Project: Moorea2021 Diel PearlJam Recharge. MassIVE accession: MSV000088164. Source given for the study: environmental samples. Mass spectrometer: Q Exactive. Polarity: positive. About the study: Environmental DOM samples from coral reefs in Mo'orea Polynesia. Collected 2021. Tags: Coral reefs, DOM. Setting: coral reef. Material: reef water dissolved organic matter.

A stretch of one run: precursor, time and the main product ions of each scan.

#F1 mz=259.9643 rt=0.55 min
218.984	999
200.973	260
232.015	218
259.966	129
190.989	99
241.999	71
241.954	53

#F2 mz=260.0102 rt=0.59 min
218.984	999
213.951	381
260.010	346
200.973	281
232.015	220
212.950	158
190.989	100
241.954	90
241.999	89
236.968	78
231.969	51

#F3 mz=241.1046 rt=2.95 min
241.106	999
114.091	855
107.086	733
223.095	660
177.091	500
149.060	491
196.098	485
121.065	480
131.085	452
123.081	423
145.065	409
81.070	406
135.080	396
195.065	385
93.070	382
95.086	356
163.075	354
99.044	349
